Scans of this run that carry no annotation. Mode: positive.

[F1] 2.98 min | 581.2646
132.052;0.04  133.044;0.04  166.042;0.05  168.074;0.03  209.052;0.05  265.058;0.04  265.107;0.07  267.154;1.00  268.095;0.04  268.158;0.17  269.146;0.04  295.042;0.05  299.068;0.03  317.107;0.06  317.133;0.04  319.110;0.08  321.130;0.05  337.081;0.15  337.105;0.17  338.100;0.08  339.116;0.03  348.977;0.04  365.104;0.07  365.136;0.03  409.206;0.03  578.222;0.31  579.147;0.06  579.230;0.10

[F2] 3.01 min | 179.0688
105.031;0.04  119.051;0.06  147.043;0.13  148.043;0.03  151.116;0.03  155.065;0.05  161.039;0.04  161.064;0.07  167.087;0.05  179.067;1.00

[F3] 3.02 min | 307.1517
105.037;0.03  159.130;0.04  161.095;0.01  163.076;0.02  163.121;0.03  167.142;0.02  179.073;0.02  189.002;0.01  194.076;0.02  205.044;0.03  209.132;0.02  221.068;0.03  223.089;0.01  225.058;0.03  229.074;0.02  230.162;0.04  235.083;0.02  241.011;0.02  247.052;0.02  264.081;0.02  285.029;0.03  289.145;0.05  289.283;0.01  307.153;1.00

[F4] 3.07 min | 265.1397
105.035;0.03  111.081;0.01  131.157;0.01  145.071;0.02  156.052;0.01  163.096;0.01  173.058;0.04  174.062;0.02  175.081;0.01  190.057;0.02  190.116;0.01  197.111;0.01  205.037;0.01  205.084;0.08  209.061;0.02  209.113;0.03  214.086;0.01  215.025;0.01  217.023;0.01  217.081;0.03  224.085;0.01  235.068;0.01  235.090;0.04  246.059;0.01  249.102;0.01  249.150;0.05  263.125;0.02  265.140;1.00

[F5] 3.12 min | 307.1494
100.878;0.03  112.091;0.03  161.095;0.05  166.093;0.02  167.065;0.03  188.095;0.04  197.015;0.03  197.058;0.02  211.235;0.02  236.062;0.02  237.029;0.02  245.036;0.03  250.159;0.02  261.098;0.03  263.046;0.03  265.145;0.03  277.036;0.01  289.148;0.01  289.181;0.02  291.146;0.04  305.109;0.02  305.133;0.10  305.250;0.02  307.149;1.00

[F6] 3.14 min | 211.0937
98.979;0.09  105.027;0.07  106.022;0.11  109.107;0.06  141.051;0.14  143.987;0.15  149.017;0.07  149.060;1.00  150.051;0.11  162.015;0.06  165.105;0.07  175.114;0.07  193.122;0.08  193.142;0.13  197.007;0.13

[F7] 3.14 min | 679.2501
123.079;0.03  245.155;0.02  337.104;0.53  338.109;0.10  365.133;1.00  366.106;0.07  366.139;0.28  367.128;0.05  367.182;0.02

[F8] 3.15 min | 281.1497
105.024;0.15  107.049;0.94  109.070;0.24  115.080;0.29  119.084;0.20  133.056;0.25  147.073;0.26  158.995;0.51  161.088;0.29  163.087;0.21  167.070;0.21  177.086;0.22  179.147;0.25  183.098;0.16  185.152;0.23  187.079;0.19  187.110;0.82  191.181;0.27  211.074;0.24  219.134;0.15  223.086;0.18  225.037;0.22  245.147;0.46  253.236;0.24  263.113;0.23  268.092;0.36  279.097;0.35  281.148;1.00

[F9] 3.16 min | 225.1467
92.050;0.04  93.074;0.07  95.085;0.06  97.096;0.05  99.047;0.03  109.078;0.05  127.063;0.04  137.058;0.04  138.061;0.04  139.121;0.03  161.128;0.04  165.050;0.03  165.121;0.02  167.069;0.04  168.049;0.03  178.070;0.05  178.093;0.05  181.113;0.03  189.126;0.08  207.130;0.11  209.136;0.04  225.143;1.00

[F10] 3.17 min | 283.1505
85.099;0.04  97.107;0.04  103.980;0.04  111.033;0.04  111.083;0.06  115.075;0.05  119.088;0.04  125.061;0.05  135.045;0.05  141.032;0.06  153.123;0.05  169.127;0.06  173.093;0.05  179.124;0.05  182.123;0.04  187.074;0.04  187.110;0.04  193.128;0.05  199.086;0.05  208.172;0.05  208.871;0.05  215.021;0.04  247.245;0.05  252.102;0.05  267.154;0.08  267.193;0.04  281.146;0.12  283.151;1.00

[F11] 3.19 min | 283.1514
83.012;0.11  111.115;0.08  112.091;0.10  126.994;0.11  127.958;0.09  163.132;0.08  164.039;0.10  167.150;0.11  177.170;0.10  179.104;0.08  180.076;0.07  182.134;0.10  185.148;0.07  187.109;0.09  193.129;0.07  229.168;0.10  243.021;0.14  247.243;0.28  248.195;0.07  253.095;0.08  254.092;0.08  259.022;0.07  261.046;0.11  265.122;0.12  266.142;0.18  266.255;0.08  281.139;0.09  283.153;1.00

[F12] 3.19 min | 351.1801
105.033;0.04  107.042;0.07  141.162;0.03  149.050;0.03  153.123;0.06  164.946;0.03  165.072;0.03  172.110;0.04  181.032;0.03  213.109;0.06  236.035;0.05  240.997;0.03  252.174;0.03  260.168;0.05  272.987;0.04  279.129;0.01  283.143;0.04  284.058;0.04  299.174;0.02  301.107;0.03  301.131;0.03  327.172;0.04  329.313;0.06  333.155;0.04  333.205;0.04  333.282;0.04  349.159;0.29  351.177;1.00

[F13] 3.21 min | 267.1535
95.086;0.08  96.089;0.07  101.062;0.06  106.075;0.08  153.080;0.07  162.097;0.06  165.126;0.09  171.119;0.08  176.104;0.10  179.003;0.06  181.078;0.11  184.099;0.10  197.011;0.09  205.154;0.05  209.082;0.07  209.118;0.06  215.031;0.08  216.035;0.08  219.015;0.08  221.082;0.12  233.177;0.06  240.098;0.09  248.093;0.07  249.110;0.15  251.125;0.07  265.112;0.06  265.151;0.05  267.157;1.00

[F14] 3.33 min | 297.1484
133.095;0.13  157.096;0.13  161.995;0.13  179.032;0.14  197.056;0.13  199.061;0.14  211.077;0.23  211.131;0.19  222.073;0.14  223.076;0.29  225.041;0.15  233.095;0.13  237.057;0.14  237.082;0.16  247.074;0.14  247.106;0.16  251.103;0.23  252.101;0.13  253.067;0.14  257.244;0.23  270.072;0.18  273.075;0.13  279.133;0.47  279.229;0.16  280.184;0.15  280.202;0.17  295.176;0.19  297.152;1.00

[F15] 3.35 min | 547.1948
233.078;0.13  234.078;0.02  337.104;1.00  338.108;0.21  339.102;0.03

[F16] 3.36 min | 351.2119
167.032;0.09  193.078;0.08  205.084;0.07  211.079;0.08  232.887;0.05  233.062;0.10  235.063;0.08  235.090;0.15  249.093;0.05  249.144;0.07  259.094;0.08  277.147;0.08  283.006;0.05  285.033;0.09  293.089;0.06  306.873;0.06  311.024;0.07  315.051;0.05  315.164;0.10  325.028;0.08  333.196;0.14  334.167;0.07  334.206;0.19  348.808;0.05  349.068;0.07  349.155;0.11  349.176;0.14  351.216;1.00

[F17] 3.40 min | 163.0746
105.030;0.16  115.011;0.13  163.073;1.00

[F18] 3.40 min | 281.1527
116.965;0.07  127.153;0.08  129.094;0.07  165.078;0.07  177.055;0.09  181.067;0.07  193.070;0.07  197.054;0.08  197.104;0.08  199.067;0.07  200.080;0.09  210.040;0.07  211.053;0.23  211.075;0.38  212.083;0.16  213.077;0.15  214.078;0.11  225.083;0.22  237.059;0.08  237.097;0.10  247.208;0.08  263.111;0.07  263.152;0.12  265.146;0.10  266.182;0.10  279.134;0.12  279.200;0.10  281.150;1.00

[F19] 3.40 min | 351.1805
153.056;0.05  155.090;0.09  161.079;0.05  169.095;0.05  192.105;0.05  197.012;0.07  209.073;0.05  209.117;0.05  235.092;0.09  237.058;0.07  239.816;0.04  241.036;0.05  245.138;0.06  251.120;0.04  256.070;0.04  277.106;0.06  292.112;0.07  293.108;0.09  293.134;0.10  300.044;0.07  303.200;0.05  332.172;0.06  333.139;0.04  333.199;0.14  335.220;0.07  349.142;0.17  349.198;0.19  351.179;1.00

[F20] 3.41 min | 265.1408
95.086;0.76  109.078;0.53  172.933;0.75  223.125;0.92  231.099;0.98  231.129;1.00  233.027;0.71  239.003;0.75  247.229;0.55  249.068;0.35  263.070;1.00

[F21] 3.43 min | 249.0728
105.012;0.09  109.013;0.11  129.041;0.09  151.154;0.10  160.983;0.04  171.045;0.11  173.135;0.06  197.008;0.08  202.965;0.15  213.086;0.08  215.013;0.07  217.036;0.05  232.131;0.10  249.074;1.00

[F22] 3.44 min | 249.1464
109.045;0.51  111.085;0.56  129.050;1.00  162.103;0.63  187.148;0.60  232.104;0.80  232.135;0.77  233.116;0.79  246.026;0.72  247.252;0.57

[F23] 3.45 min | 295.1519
95.038;0.06  99.037;0.06  105.036;0.07  123.114;0.06  151.109;0.10  155.077;0.05  168.095;0.09  191.126;0.05  193.091;0.05  209.079;0.06  215.022;0.06  219.062;0.06  225.091;0.07  231.177;0.07  233.110;0.07  237.169;0.05  247.055;0.06  251.130;0.06  259.172;0.07  267.032;0.07  279.120;0.11  284.997;0.05  287.161;0.06  293.048;0.05  293.140;0.09  293.173;0.19  293.211;0.08  295.155;1.00

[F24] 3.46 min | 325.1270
97.100;0.15  125.092;0.11  166.088;0.08  173.093;0.13  174.121;0.08  199.176;0.09  203.100;0.15  209.117;0.12  217.154;0.09  219.164;0.14  223.133;0.11  229.107;0.08  249.061;0.12  251.061;0.10  265.091;0.13  265.179;0.12  273.191;0.10  283.256;0.08  291.197;0.17  298.105;0.11  299.032;0.11  301.103;0.10  306.207;0.11  307.192;0.14  309.193;0.15  323.067;0.11  323.143;1.00  323.174;0.31

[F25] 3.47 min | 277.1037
95.081;0.08  105.036;0.13  125.068;0.08  169.999;0.06  175.979;0.09  185.145;0.09  187.155;0.04  188.090;0.07  215.022;0.09  233.132;0.08  235.096;0.08  236.056;0.07  251.073;0.06  251.092;0.07  259.133;0.07  261.079;0.06  267.091;0.11  275.184;0.05  277.104;1.00

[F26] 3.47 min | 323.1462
123.043;0.24  141.062;0.14  167.108;0.14  170.967;0.13  173.102;0.14  178.109;0.15  181.142;0.16  183.060;0.16  185.924;0.16  191.041;0.24  200.097;0.15  211.102;0.13  240.958;0.13  247.166;0.15  247.249;0.13  251.113;0.22  258.060;0.14  259.154;0.15  261.144;0.13  265.108;0.22  267.035;0.16  283.058;0.13  307.137;0.19  317.095;0.13  317.188;0.13  321.135;0.32  321.181;0.14  323.148;1.00

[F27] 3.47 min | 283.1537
99.043;0.39  103.047;0.44  123.116;0.40  130.094;0.36  135.112;0.70  141.128;0.48  149.131;0.60  163.146;0.59  165.057;0.39  177.087;0.41  183.069;0.39  185.124;0.66  186.085;0.64  195.119;0.51  207.073;1.00  207.122;0.61  209.071;0.39  215.025;0.38  227.212;0.39  247.222;0.50  263.219;0.38  265.122;0.54  265.146;0.99  265.253;0.96  266.257;0.39  277.095;0.65  281.101;0.66  281.175;0.50

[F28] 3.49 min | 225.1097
97.102;0.03  97.987;0.04  98.023;0.05  109.057;0.04  110.036;0.06  111.076;0.04  119.088;0.04  121.029;0.04  123.059;0.05  123.122;0.04  127.061;0.06  159.965;0.02  161.102;0.05  167.143;0.06  179.114;0.03  182.122;0.04  182.978;0.04  184.934;0.02  188.150;0.03  207.105;0.07  207.138;0.08  208.036;0.03  209.149;0.03  211.057;0.02  225.106;1.00

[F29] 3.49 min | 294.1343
84.045;0.17  93.908;0.06  149.052;0.17  150.011;0.07  150.059;0.16  185.091;0.06  189.173;0.08  191.148;0.10  195.061;0.05  197.130;0.10  211.096;1.00  211.125;0.06  212.103;0.16  215.125;0.05  221.011;0.07  234.085;0.06  237.121;0.06  248.080;0.06  259.165;0.05  275.170;0.07  276.118;0.06  277.153;0.05  277.184;0.09  277.215;0.12  278.188;0.06  292.107;0.07

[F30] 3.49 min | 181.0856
95.978;0.12  105.036;0.48  121.085;0.11  123.043;1.00  140.947;0.12  141.042;0.09  141.936;0.11  151.030;0.09  163.072;0.09  181.083;0.58

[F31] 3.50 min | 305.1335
95.087;1.00  123.032;0.28  127.103;0.42  143.107;0.65  161.086;0.31  167.150;0.32  175.155;0.54  181.149;0.48  183.101;0.60  187.094;0.26  194.046;0.42  196.081;0.43  201.115;0.37  201.975;0.34  202.114;0.40  207.144;0.30  217.063;0.41  251.209;0.34  265.093;0.29  265.170;0.29  271.166;0.26  275.080;0.29  279.095;0.43  285.136;0.27  285.173;0.38  289.167;0.28  303.093;0.54  303.139;0.62

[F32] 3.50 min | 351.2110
105.033;0.04  149.054;0.03  153.095;0.05  159.019;0.07  165.089;0.05  169.082;0.05  195.091;0.03  209.074;0.05  213.114;0.04  215.135;0.04  223.124;0.04  226.069;0.06  235.095;0.10  245.109;0.05  253.120;0.07  259.075;0.05  277.102;0.04  291.088;0.06  315.150;0.07  317.214;0.03  329.205;0.04  333.153;0.12  333.214;0.05  333.315;0.05  335.219;0.07  349.134;0.13  349.208;0.33  351.212;1.00

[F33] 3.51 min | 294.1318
105.036;0.16  107.085;0.18  121.065;0.16  137.057;0.21  149.056;0.40  151.110;0.14  158.098;0.17  160.985;0.12  161.124;0.20  171.121;0.15  175.010;0.12  195.103;0.08  209.063;0.11  211.096;1.00  212.091;0.16  219.190;0.14  223.126;0.17  233.071;0.11  237.162;0.16  249.240;0.20  257.204;0.13  259.089;0.12  259.138;0.12  267.001;0.17  275.051;0.15  275.162;0.08  277.139;0.09  277.198;0.29

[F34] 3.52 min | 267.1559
85.102;0.08  119.087;0.14  127.106;0.12  169.050;0.10  170.068;0.07  175.044;0.08  175.069;0.05  185.044;0.09  193.996;0.09  195.104;0.07  205.117;0.07  209.150;0.06  215.040;0.02  221.108;0.09  237.117;0.06  241.073;0.04  243.075;0.10  249.154;0.08  250.154;0.07  251.076;0.09  251.133;0.10  255.106;0.08  256.220;0.02  261.025;0.08  261.099;0.08  267.154;1.00

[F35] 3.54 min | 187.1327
123.116;0.23  126.063;0.18  133.032;0.15  133.093;0.09  159.077;0.08  163.114;0.60  166.051;0.10  169.086;0.11  169.121;0.41  180.032;0.11  181.125;0.08  187.130;1.00

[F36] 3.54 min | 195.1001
137.093;0.12  195.099;1.00

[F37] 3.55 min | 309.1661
91.053;0.13  107.067;0.12  123.100;0.12  125.063;0.12  125.085;0.08  151.058;0.10  161.128;0.12  167.107;0.10  176.159;0.07  196.120;0.10  203.155;0.09  211.174;0.07  223.124;0.14  249.152;0.12  258.146;0.12  269.197;0.11  273.178;0.11  289.125;0.07  291.200;0.10  293.209;0.11  307.094;0.08  307.197;0.15  307.230;0.08  307.255;0.07  309.166;1.00

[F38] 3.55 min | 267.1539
95.083;0.12  105.036;0.14  125.105;0.03  161.132;0.11  163.070;0.12  170.058;0.16  178.076;0.07  181.052;0.10  187.099;0.06  191.181;0.12  229.126;0.07  243.006;0.10  247.032;0.07  251.158;0.08  267.155;1.00

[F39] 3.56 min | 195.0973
120.098;0.12  169.116;0.08  171.010;0.07  176.057;0.07  191.022;0.07  195.096;1.00

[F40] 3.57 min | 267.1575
85.031;0.90  95.095;0.68  97.054;0.50  121.100;0.47  127.041;0.60  147.080;0.74  152.074;0.93  163.115;1.00  165.095;0.74  171.026;0.51  171.106;0.62  172.119;0.71  188.111;0.44  193.086;0.92  205.195;0.93  231.130;0.61  233.113;0.75  237.147;0.75  241.076;0.53  248.122;0.69  248.174;0.75  249.083;0.67  249.114;0.83  249.136;0.83  251.092;0.89

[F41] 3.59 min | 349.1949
157.078;0.07  169.121;0.05  193.087;0.05  195.082;0.06  197.132;0.06  211.134;0.03  215.025;0.06  231.143;0.01  233.112;0.03  235.098;0.05  279.143;0.05  286.088;0.05  291.149;0.02  295.231;0.05  305.064;0.03  311.118;0.06  313.168;0.06  323.032;0.04  328.172;0.04  330.202;0.05  331.156;0.04  333.198;0.15  347.102;0.05  347.147;0.09  347.196;0.08  347.224;0.05  347.261;0.03  349.197;1.00

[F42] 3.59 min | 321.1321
95.048;1.00  152.105;0.22  187.114;0.63  195.088;0.70  229.932;0.21  233.065;0.72  261.121;0.76  261.188;0.70  265.026;0.71  280.180;0.72  286.226;0.43  293.147;0.63  299.025;0.75  303.162;0.39  303.191;0.54  318.987;0.28  319.092;0.90  319.143;0.78  319.175;0.87  319.227;0.67

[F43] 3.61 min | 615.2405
95.085;0.04  133.091;0.05  145.110;0.03  149.085;0.03  159.110;0.04  169.092;0.03  175.107;0.04  209.081;0.03  213.100;0.04  221.117;0.03  281.129;0.03  289.176;0.03  303.136;0.05  335.080;0.03  337.102;0.08  338.113;0.05  349.147;0.04  353.203;0.03  361.148;0.03  394.730;0.03  405.034;0.04  415.181;0.03  416.186;0.03  445.275;0.03  445.299;0.03  475.223;0.03  613.333;0.06  615.240;1.00

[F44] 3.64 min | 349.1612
95.023;0.11  106.038;0.08  109.019;0.13  127.053;0.08  135.113;0.20  141.070;0.08  144.109;0.10  149.095;0.14  149.130;0.13  159.051;0.09  165.056;0.08  181.097;0.19  187.100;0.13  195.098;0.11  201.046;0.11  292.124;0.09  293.154;0.10  300.099;0.08  305.158;0.11  314.189;0.09  319.114;0.14  327.068;0.13  331.184;0.08  333.261;0.11  347.062;0.12  347.152;0.22  347.186;0.34  349.159;1.00

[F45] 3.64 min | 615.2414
133.086;0.17  142.073;0.08  151.037;0.08  173.065;0.09  173.138;0.12  175.075;0.09  175.115;0.12  175.978;0.10  179.095;0.10  187.108;0.10  225.044;0.11  239.089;0.09  245.154;0.11  265.150;0.09  268.123;0.14  283.082;0.14  300.983;0.10  301.093;0.11  303.126;0.20  322.163;0.08  331.161;0.09  337.101;0.36  416.201;0.12  447.096;0.11  449.236;0.10  485.300;0.10  575.060;0.11  615.239;1.00

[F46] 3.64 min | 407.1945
99.025;0.25  129.948;0.46  151.071;0.31  159.115;0.23  181.063;0.32  185.079;0.40  185.116;0.37  189.073;0.35  213.020;0.24  233.110;0.22  234.074;0.47  249.104;0.46  251.033;0.24  251.078;0.25  251.129;1.00  279.141;0.28  291.114;0.37  291.150;0.72  309.154;0.24  323.237;0.36  337.275;0.30  340.226;0.42  371.230;0.27  389.195;0.26  390.161;0.26  405.102;0.25  405.198;0.26  405.223;0.42

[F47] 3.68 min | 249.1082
98.979;0.07  107.052;0.05  109.099;0.06  122.992;0.07  131.084;0.08  162.098;0.05  202.951;0.05  214.990;0.05  215.020;0.05  229.133;0.04  232.120;0.06  246.265;0.03  249.105;1.00

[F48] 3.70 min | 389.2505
89.037;0.06  97.026;0.05  141.098;0.06  150.082;0.05  155.098;0.05  161.095;0.05  171.099;0.06  181.062;0.05  183.107;0.05  187.023;0.06  199.093;0.05  213.105;0.06  217.072;0.18  218.087;0.05  221.022;0.05  247.110;0.07  307.059;0.04  337.096;0.08  351.129;0.06  352.096;0.05  354.279;0.05  369.131;0.08  370.135;0.05  371.113;0.04  371.191;0.06  387.155;0.13  387.239;0.08  389.250;1.00

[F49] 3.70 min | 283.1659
95.071;0.20  95.089;0.18  99.044;0.20  107.050;0.58  121.089;0.18  143.065;0.18  153.110;0.15  157.127;0.49  160.982;0.11  163.146;0.10  167.149;0.15  181.160;0.14  189.121;0.12  195.094;0.11  195.171;0.20  205.206;0.16  235.172;0.11  247.021;0.11  247.249;0.33  248.930;0.16  257.045;0.11  265.252;0.40  266.141;0.12  266.264;0.13  281.132;0.13  281.150;0.16  281.189;0.12  283.164;1.00

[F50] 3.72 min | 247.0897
91.054;0.07  153.130;0.07  169.123;0.10  197.016;0.13  201.102;0.08  222.101;0.08  224.197;0.07  227.172;0.07  245.108;0.10  247.093;1.00

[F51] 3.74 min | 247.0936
81.070;0.24  95.047;0.05  123.046;0.17  131.911;0.14  173.010;0.17  180.979;0.07  187.110;0.12  232.110;0.20  235.908;0.15  238.077;0.11  247.095;1.00

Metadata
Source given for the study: environmental samples
MS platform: maXis
Run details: treatment: cadaver decomposition; material: soil swab near human cadaver; setting: temperate forest facility; method: reverse phase C18, positive ESI, maXis II
Title: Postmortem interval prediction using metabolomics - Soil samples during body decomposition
